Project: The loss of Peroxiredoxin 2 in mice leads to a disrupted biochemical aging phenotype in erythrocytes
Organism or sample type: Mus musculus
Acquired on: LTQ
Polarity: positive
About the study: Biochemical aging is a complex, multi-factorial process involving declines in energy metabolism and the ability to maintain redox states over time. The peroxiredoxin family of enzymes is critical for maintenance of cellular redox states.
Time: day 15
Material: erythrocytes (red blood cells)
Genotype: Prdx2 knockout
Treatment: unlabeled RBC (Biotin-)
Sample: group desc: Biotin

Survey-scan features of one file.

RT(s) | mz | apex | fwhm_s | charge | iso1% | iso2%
373 | 289.4 | 2.0e4 | 2 | - | - | -
373 | 357.3 | 2.0e4 | 13 | - | - | -
373 | 511.8 | 2.0e4 | 4 | - | - | -
373 | 372.5 | 1.9e4 | 7 | - | - | -
373 | 703.4 | 1.8e4 | 3 | - | - | -
373 | 633.2 | 1.7e4 | 7 | - | - | -
373 | 513.4 | 1.4e4 | 5 | - | - | -
373 | 892.0 | 1.3e4 | 3 | - | - | -
374 | 200.0 | 8.1e4 | 28 | - | - | -
374 | 155.1 | 8.1e4 | 13 | - | - | -
374 | 856.6 | 7.7e4 | 3 | - | - | -
374 | 440.1 | 5.8e4 | 4 | - | - | -
374 | 330.0 | 5.8e4 | 8 | - | - | -
374 | 227.0 | 4.3e4 | 4 | - | - | -
374 | 534.2 | 3.1e4 | 8 | - | - | -
374 | 379.4 | 2.9e4 | 5 | - | - | -
374 | 758.6 | 2.5e4 | 3 | - | - | -
374 | 386.4 | 2.3e4 | 9 | - | - | -
374 | 244.1 | 2.3e4 | 21 | - | - | -
374 | 778.4 | 2.3e4 | 5 | - | - | -
374 | 378.2 | 2.2e4 | 4 | - | - | -
374 | 345.1 | 2.2e4 | 12 | - | - | -
374 | 529.5 | 2.2e4 | 4 | - | - | -
374 | 309.9 | 2.0e4 | 3 | - | - | -
374 | 928.0 | 1.8e4 | 6 | - | - | -
374 | 341.3 | 1.7e4 | 4 | - | - | -
374 | 948.7 | 1.6e4 | 4 | - | - | -
374 | 900.5 | 1.5e4 | 4 | - | - | -
374 | 864.1 | 4.7e4 | 4 | - | - | -
374 | 863.3 | 4.4e4 | 2 | - | - | -
374 | 504.4 | 4.1e4 | 5 | - | - | -
374 | 188.1 | 3.8e4 | 3 | - | - | -
374 | 848.5 | 3.0e4 | 8 | - | - | -
374 | 390.3 | 2.9e4 | 3 | - | - | -
374 | 797.4 | 2.8e4 | 4 | - | - | -
374 | 318.0 | 2.7e4 | 11 | - | - | -
374 | 343.2 | 2.5e4 | 6 | - | - | -
374 | 260.1 | 2.4e4 | 2 | - | - | -
374 | 315.1 | 2.0e4 | 10 | - | - | -
374 | 663.3 | 1.8e4 | 4 | - | - | -
374 | 371.2 | 1.4e4 | 6 | - | - | -
374 | 633.7 | 1.4e4 | 3 | - | - | -
374 | 831.3 | 7.2e4 | 2 | 1 | 80 | -
374 | 850.5 | 5.2e4 | 3 | - | - | -
374 | 849.3 | 4.6e4 | 4 | - | - | -
374 | 301.3 | 3.8e4 | 4 | - | - | -
374 | 547.0 | 3.6e4 | 2 | - | - | -
374 | 548.2 | 3.4e4 | 7 | - | - | -
374 | 799.9 | 3.4e4 | 3 | - | - | -
374 | 451.2 | 3.3e4 | 8 | - | - | -
374 | 298.1 | 3.0e4 | 10 | - | - | -
374 | 889.0 | 2.8e4 | 6 | - | - | -
374 | 300.1 | 2.7e4 | 18 | - | - | -
374 | 903.9 | 2.5e4 | 6 | - | - | -
374 | 346.2 | 2.5e4 | 7 | - | - | -
374 | 462.2 | 2.2e4 | 2 | - | - | -
374 | 249.0 | 2.1e4 | 7 | - | - | -
374 | 917.2 | 2.1e4 | 2 | - | - | -
374 | 344.3 | 2.1e4 | 11 | - | - | -
374 | 517.2 | 2.0e4 | 8 | - | - | -
374 | 867.4 | 1.9e4 | 7 | - | - | -
374 | 405.4 | 1.9e4 | 6 | - | - | -
374 | 540.1 | 1.8e4 | 3 | - | - | -
374 | 890.7 | 1.8e4 | 5 | - | - | -
374 | 755.4 | 1.6e4 | 4 | - | - | -
375 | 412.7 | 7.1e4 | 5 | - | - | -
375 | 503.3 | 6.8e4 | 4 | - | - | -
375 | 438.4 | 6.3e4 | 5 | - | - | -
375 | 780.5 | 5.4e4 | 3 | 1 | 54 | -
375 | 862.7 | 4.6e4 | 5 | - | - | -
375 | 529.2 | 4.3e4 | 4 | - | - | -
375 | 481.9 | 4.2e4 | 4 | - | - | -
375 | 837.1 | 3.8e4 | 3 | - | - | -
375 | 362.2 | 3.8e4 | 6 | - | - | -
375 | 498.2 | 3.6e4 | 4 | 1 | 45 | -
375 | 748.5 | 3.5e4 | 7 | - | - | -
375 | 860.9 | 3.5e4 | 4 | - | - | -
375 | 337.9 | 3.4e4 | 5 | - | - | -
375 | 382.2 | 3.2e4 | 10 | - | - | -
375 | 311.4 | 3.1e4 | 2 | - | - | -
375 | 840.4 | 2.9e4 | 2 | - | - | -
375 | 406.1 | 2.8e4 | 9 | - | - | -
375 | 340.4 | 2.3e4 | 8 | - | - | -
375 | 535.8 | 2.3e4 | 2 | - | - | -
375 | 532.3 | 2.1e4 | 7 | - | - | -
375 | 458.2 | 1.9e4 | 3 | - | - | -
375 | 932.9 | 1.9e4 | 4 | - | - | -
375 | 796.4 | 1.9e4 | 4 | - | - | -
375 | 290.1 | 1.8e4 | 15 | - | - | -
375 | 925.8 | 1.7e4 | 2 | - | - | -
375 | 578.7 | 1.6e4 | 8 | - | - | -
375 | 880.3 | 1.5e4 | 4 | - | - | -
375 | 536.7 | 1.3e4 | 4 | - | - | -
375 | 278.3 | 6.4e4 | 9 | - | - | -
375 | 479.2 | 6.2e4 | 9 | - | - | -
375 | 304.0 | 5.9e4 | 9 | - | - | -
375 | 519.3 | 5.3e4 | 5 | - | - | -
375 | 240.1 | 4.3e4 | 11 | - | - | -
375 | 280.1 | 3.6e4 | 12 | - | - | -
375 | 255.1 | 3.6e4 | 15 | - | - | -
375 | 271.0 | 3.4e4 | 4 | - | - | -
375 | 520.4 | 3.1e4 | 8 | - | - | -
375 | 870.6 | 2.8e4 | 3 | - | - | -
375 | 817.1 | 2.8e4 | 4 | - | - | -
375 | 723.3 | 2.4e4 | 5 | - | - | -
375 | 896.2 | 2.3e4 | 6 | - | - | -
375 | 878.0 | 2.3e4 | 3 | - | - | -
375 | 741.9 | 2.3e4 | 2 | 1 | 64 | -
375 | 254.1 | 2.2e4 | 10 | - | - | -
375 | 237.1 | 2.2e4 | 9 | - | - | -
375 | 866.5 | 2.1e4 | 5 | - | - | -
375 | 333.9 | 2.0e4 | 6 | - | - | -
375 | 638.1 | 1.8e4 | 5 | - | - | -
375 | 554.6 | 1.5e4 | 3 | - | - | -
375 | 594.2 | 1.2e4 | 4 | - | - | -
376 | 807.4 | 7.7e4 | 4 | - | - | -
376 | 439.4 | 7.3e4 | 6 | - | - | -
376 | 468.1 | 4.7e4 | 5 | 1 | 46 | -
376 | 888.1 | 4.4e4 | 9 | - | - | -
376 | 295.0 | 3.7e4 | 5 | - | - | -
376 | 377.3 | 3.7e4 | 3 | - | - | -
376 | 508.8 | 3.5e4 | 7 | - | - | -
376 | 816.6 | 3.4e4 | 4 | - | - | -
376 | 519.8 | 3.3e4 | 5 | - | - | -
376 | 235.0 | 3.2e4 | 9 | - | - | -
376 | 268.2 | 3.2e4 | 5 | - | - | -
376 | 533.2 | 3.1e4 | 4 | - | - | -
376 | 905.5 | 3.1e4 | 8 | - | - | -
376 | 270.2 | 3.1e4 | 8 | - | - | -
376 | 875.4 | 3.1e4 | 5 | - | - | -
376 | 446.4 | 3.0e4 | 9 | - | - | -
376 | 214.9 | 2.8e4 | 5 | - | - | -
376 | 874.0 | 2.7e4 | 4 | - | - | -
376 | 332.9 | 2.6e4 | 5 | - | - | -
376 | 846.4 | 2.4e4 | 2 | - | - | -
376 | 739.5 | 2.2e4 | 1 | - | - | -
376 | 310.2 | 2.1e4 | 2 | - | - | -
376 | 363.2 | 2.0e4 | 7 | - | - | -
376 | 521.1 | 2.0e4 | 4 | - | - | -
376 | 551.8 | 1.9e4 | 3 | - | - | -
376 | 798.2 | 1.8e4 | 3 | 1 | 79 | -
376 | 599.8 | 1.6e4 | 3 | - | - | -
376 | 465.2 | 1.3e4 | 2 | - | - | -
376 | 374.2 | 1.2e4 | 13 | - | - | -
376 | 657.4 | 1.1e4 | 4 | - | - | -
376 | 851.6 | 8.1e4 | 2 | - | - | -
376 | 186.1 | 8.1e4 | 26 | - | - | -
376 | 477.9 | 7.8e4 | 4 | - | - | -
376 | 234.1 | 6.5e4 | 19 | - | - | -
376 | 836.4 | 5.4e4 | 1 | - | - | -
376 | 802.6 | 4.0e4 | 3 | - | - | -
376 | 313.0 | 3.7e4 | 20 | - | - | -
376 | 463.4 | 3.5e4 | 3 | - | - | -
376 | 253.1 | 2.4e4 | 10 | - | - | -
376 | 236.0 | 2.4e4 | 17 | - | - | -
376 | 276.1 | 2.4e4 | 4 | - | - | -
376 | 818.8 | 2.3e4 | 2 | - | - | -
376 | 232.9 | 2.2e4 | 2 | - | - | -
376 | 720.7 | 2.1e4 | 6 | - | - | -
376 | 250.1 | 2.1e4 | 4 | - | - | -
376 | 552.3 | 2.0e4 | 4 | - | - | -
376 | 316.2 | 1.9e4 | 4 | - | - | -
376 | 327.5 | 1.5e4 | 4 | - | - | -
376 | 566.7 | 1.2e4 | 2 | - | - | -
376 | 409.6 | 6.8e4 | 7 | - | - | -
376 | 831.7 | 6.5e4 | 2 | - | - | -
376 | 328.5 | 4.5e4 | 4 | - | - | -
376 | 283.1 | 3.0e4 | 17 | - | - | -
376 | 772.4 | 2.7e4 | 2 | - | - | -
376 | 265.1 | 2.2e4 | 15 | - | - | -
376 | 318.9 | 2.1e4 | 5 | - | - | -
376 | 572.2 | 1.8e4 | 4 | - | - | -
376 | 502.4 | 1.6e4 | 4 | - | - | -
376 | 562.4 | 1.4e4 | 2 | - | - | -
376 | 485.1 | 1.4e4 | 2 | - | - | -
376 | 513.0 | 1.3e4 | 2 | - | - | -
376 | 459.3 | 1.1e4 | 3 | - | - | -
377 | 210.9 | 5.1e4 | 22 | - | - | -
377 | 450.1 | 3.9e4 | 5 | - | - | -
377 | 100.2 | 3.7e4 | 25 | - | - | -
377 | 269.1 | 3.2e4 | 13 | - | - | -
377 | 321.6 | 1.8e4 | 4 | - | - | -
377 | 474.1 | 1.7e4 | 3 | - | - | -
377 | 476.3 | 1.6e4 | 4 | - | - | -
377 | 803.4 | 2.8e4 | 4 | - | - | -
377 | 874.3 | 2.5e4 | 2 | - | - | -
377 | 365.9 | 2.2e4 | 2 | - | - | -
377 | 302.0 | 2.2e4 | 6 | - | - | -
377 | 842.2 | 1.7e4 | 2 | - | - | -
377 | 763.4 | 1.2e4 | 3 | - | - | -
378 | 810.4 | 7.6e4 | 8 | - | - | -
378 | 323.2 | 4.0e4 | 12 | - | - | -
378 | 214.1 | 3.2e4 | 20 | - | - | -
378 | 546.2 | 3.1e4 | 2 | - | - | -
378 | 320.7 | 3.0e4 | 6 | - | - | -
378 | 297.1 | 2.8e4 | 12 | - | - | -
378 | 448.5 | 1.1e4 | 3 | - | - | -
378 | 719.5 | 1.1e4 | 5 | - | - | -
378 | 203.0 | 7.0e4 | 18 | - | - | -
378 | 114.2 | 5.8e4 | 38 | - | - | -
378 | 130.2 | 5.4e4 | 10 | - | - | -
378 | 329.8 | 4.4e4 | 10 | - | - | -
378 | 203.8 | 3.8e4 | 2 | - | - | -
378 | 291.2 | 2.6e4 | 2 | - | - | -
378 | 833.3 | 2.3e4 | 2 | - | - | -
378 | 309.9 | 1.6e4 | 11 | - | - | -
378 | 192.0 | 3.6e4 | 17 | - | - | -
378 | 219.0 | 3.3e4 | 8 | - | - | -
378 | 230.1 | 3.1e4 | 10 | - | - | -
378 | 547.3 | 1.8e4 | 4 | - | - | -
378 | 570.2 | 1.2e4 | 2 | - | - | -
379 | 171.2 | 6.6e4 | 31 | - | - | -
379 | 232.1 | 3.0e4 | 8 | - | - | -
379 | 577.9 | 1.8e4 | 2 | - | - | -
379 | 261.0 | 1.6e4 | 6 | - | - | -
379 | 303.0 | 1.6e4 | 7 | - | - | -
379 | 321.9 | 1.6e4 | 4 | - | - | -
379 | 104.2 | 4.9e4 | 4 | - | - | -
379 | 245.2 | 4.2e4 | 14 | - | - | -
379 | 257.1 | 3.9e4 | 11 | - | - | -
379 | 806.8 | 3.9e4 | 2 | - | - | -
379 | 339.0 | 2.2e4 | 6 | - | - | -
379 | 341.9 | 1.2e4 | 3 | - | - | -
379 | 347.2 | 1.1e4 | 2 | - | - | -
380 | 229.1 | 8.0e4 | 4 | - | - | -
380 | 124.1 | 7.8e4 | 31 | - | - | -
380 | 220.0 | 3.6e4 | 8 | - | - | -
380 | 216.1 | 3.1e4 | 3 | - | - | -
380 | 243.1 | 3.0e4 | 9 | - | - | -
380 | 285.1 | 2.7e4 | 22 | - | - | -
380 | 190.1 | 2.5e4 | 16 | - | - | -
380 | 267.1 | 1.9e4 | 13 | - | - | -
380 | 363.4 | 1.6e4 | 6 | - | - | -
380 | 361.0 | 1.3e4 | 3 | - | - | -
380 | 170.1 | 4.3e4 | 21 | - | - | -
380 | 367.3 | 3.0e4 | 4 | - | - | -
380 | 231.1 | 3.0e4 | 13 | - | - | -
380 | 215.1 | 2.6e4 | 17 | - | - | -
380 | 228.1 | 2.6e4 | 14 | - | - | -
380 | 258.1 | 2.0e4 | 21 | - | - | -
380 | 340.0 | 1.9e4 | 3 | - | - | -
380 | 118.2 | 1.7e4 | 5 | - | - | -
380 | 205.1 | 8.4e4 | 5 | - | - | -
380 | 185.1 | 8.3e4 | 35 | - | - | -
380 | 251.1 | 2.9e4 | 25 | - | - | -
380 | 288.0 | 2.6e4 | 7 | - | - | -
380 | 292.1 | 2.6e4 | 5 | - | - | -
380 | 273.2 | 2.6e4 | 4 | - | - | -
381 | 202.0 | 7.5e4 | 15 | - | - | -
381 | 224.0 | 7.0e4 | 25 | - | - | -
381 | 184.1 | 6.7e4 | 20 | - | - | -
381 | 256.2 | 3.3e4 | 23 | - | - | -
381 | 274.1 | 3.0e4 | 8 | - | - | -
381 | 299.0 | 2.7e4 | 17 | - | - | -
381 | 271.1 | 2.7e4 | 20 | - | - | -
381 | 233.2 | 2.3e4 | 12 | - | - | -
381 | 262.0 | 2.2e4 | 10 | - | - | -
381 | 405.6 | 2.2e4 | 3 | - | - | -
381 | 377.8 | 1.3e4 | 6 | - | - | -
381 | 321.1 | 1.2e4 | 9 | - | - | -
381 | 312.1 | 2.3e4 | 10 | - | - | -
381 | 264.2 | 2.1e4 | 2 | - | - | -
381 | 340.5 | 2.0e4 | 4 | - | - | -
381 | 316.1 | 1.8e4 | 11 | - | - | -
381 | 125.1 | 1.5e4 | 4 | - | - | -
382 | 295.1 | 3.1e4 | 11 | - | - | -
382 | 238.0 | 2.0e4 | 11 | - | - | -
382 | 432.7 | 1.0e4 | 4 | - | - | -
382 | 402.4 | 3.6e4 | 9 | - | - | -
382 | 327.1 | 1.3e4 | 4 | - | - | -
382 | 388.1 | 1.0e4 | 6 | - | - | -
382 | 147.1 | 6.0e4 | 27 | - | - | -
382 | 309.0 | 3.7e4 | 9 | - | - | -
382 | 371.3 | 1.4e4 | 2 | - | - | -
383 | 410.1 | 5.0e4 | 4 | - | - | -
383 | 343.3 | 1.1e4 | 2 | - | - | -
383 | 298.0 | 3.2e4 | 13 | - | - | -
384 | 286.1 | 2.6e4 | 14 | - | - | -
384 | 363.9 | 2.2e4 | 8 | - | - | -
384 | 248.1 | 1.6e4 | 13 | - | - | -
384 | 468.9 | 1.4e4 | 12 | - | - | -
384 | 376.5 | 1.3e4 | 4 | - | - | -
384 | 241.1 | 3.3e4 | 12 | - | - | -
384 | 336.1 | 2.8e4 | 8 | - | - | -
384 | 326.2 | 1.6e4 | 6 | - | - | -
384 | 410.5 | 4.7e4 | 5 | - | - | -
384 | 526.2 | 3.9e4 | 10 | 1 | 44 | -
384 | 222.0 | 2.9e4 | 17 | - | - | -
384 | 225.1 | 2.7e4 | 34 | - | - | -
384 | 287.1 | 2.6e4 | 20 | - | - | -
384 | 138.2 | 2.5e4 | 32 | - | - | -
384 | 254.0 | 2.3e4 | 12 | - | - | -
385 | 482.8 | 1.8e4 | 14 | - | - | -
385 | 353.0 | 1.4e4 | 4 | - | - | -
385 | 308.1 | 1.3e4 | 6 | - | - | -
385 | 136.2 | 5.5e4 | 21 | - | - | -
385 | 259.8 | 4.7e4 | 15 | - | - | -
385 | 162.1 | 3.0e4 | 22 | - | - | -
385 | 146.2 | 2.6e4 | 20 | - | - | -
385 | 116.2 | 2.4e4 | 19 | - | - | -
385 | 406.2 | 1.5e4 | 4 | - | - | -
386 | 408.9 | 2.4e4 | 2 | - | - | -
386 | 134.2 | 2.3e4 | 17 | - | - | -
386 | 158.2 | 2.2e4 | 25 | - | - | -
386 | 497.0 | 1.1e4 | 5 | - | - | -
386 | 266.0 | 1.5e4 | 18 | - | - | -
386 | 363.3 | 1.2e4 | 4 | - | - | -
386 | 516.7 | 1.1e4 | 2 | - | - | -
387 | 369.3 | 3.8e4 | 21 | - | - | -
387 | 327.3 | 1.1e4 | 9 | - | - | -
387 | 306.4 | 1.6e4 | 2 | - | - | -
387 | 806.8 | 1.1e4 | 3 | 1 | 30 | -
388 | 408.6 | 1.3e4 | 5 | - | - | -
389 | 193.2 | 3.9e4 | 26 | - | - | -
392 | 142.2 | 1.6e4 | 10 | - | - | -
392 | 806.3 | 1.5e4 | 3 | 1 | 39 | -
392 | 303.9 | 1.4e4 | 5 | - | - | -
392 | 120.2 | 1.3e4 | 33 | - | - | -
392 | 417.3 | 1.1e4 | 4 | - | - | -
392 | 127.2 | 7.8e4 | 4 | - | - | -
392 | 805.8 | 6.6e4 | 3 | 1 | 37 | -
392 | 126.2 | 4.9e4 | 2 | - | - | -
392 | 804.9 | 4.4e4 | 3 | - | - | -
392 | 129.2 | 4.1e4 | 28 | - | - | -
392 | 145.1 | 3.8e4 | 28 | - | - | -
392 | 140.2 | 3.2e4 | 2 | - | - | -
392 | 131.1 | 3.2e4 | 31 | - | - | -
392 | 353.5 | 3.1e4 | 3 | - | - | -
392 | 159.1 | 3.1e4 | 35 | - | - | -
392 | 115.2 | 3.1e4 | 38 | - | - | -
392 | 143.2 | 3.0e4 | 43 | - | - | -
392 | 128.2 | 2.7e4 | 3 | - | - | -
392 | 336.1 | 2.6e4 | 3 | - | - | -
392 | 410.0 | 2.6e4 | 10 | - | - | -
392 | 144.2 | 2.5e4 | 7 | - | - | -
392 | 409.2 | 2.5e4 | 3 | - | - | -
392 | 323.5 | 2.3e4 | 4 | - | - | -
392 | 141.2 | 2.1e4 | 38 | - | - | -
392 | 540.2 | 1.8e4 | 7 | - | - | -
392 | 804.0 | 1.7e4 | 2 | - | - | -
392 | 453.9 | 1.6e4 | 2 | - | - | -
392 | 113.2 | 1.4e4 | 30 | - | - | -
392 | 440.1 | 1.1e4 | 2 | 1 | 34 | -
392 | 689.2 | 1.1e4 | 3 | - | - | -
393 | 123.1 | 4.4e4 | 25 | - | - | -
394 | 122.2 | 1.1e4 | 32 | - | - | -
395 | 259.2 | 1.8e4 | 4 | - | - | -
396 | 156.1 | 1.7e4 | 3 | - | - | -
398 | 805.5 | 1.5e4 | 5 | - | - | -
401 | 418.8 | 1.1e4 | 6 | - | - | -
405 | 273.1 | 1.1e4 | 3 | - | - | -
409 | 410.5 | 2.1e4 | 2 | - | - | -
410 | 336.2 | 2.2e4 | 2 | - | - | -
413 | 411.2 | 2.3e4 | 8 | - | - | -
416 | 410.0 | 1.1e4 | 17 | - | - | -
418 | 411.5 | 1.7e4 | 7 | - | - | -
422 | 329.5 | 1.2e4 | 6 | - | - | -
424 | 411.4 | 1.5e4 | 3 | - | - | -
432 | 410.8 | 1.5e4 | 7 | - | - | -
435 | 394.4 | 5.9e4 | 4 | - | - | -
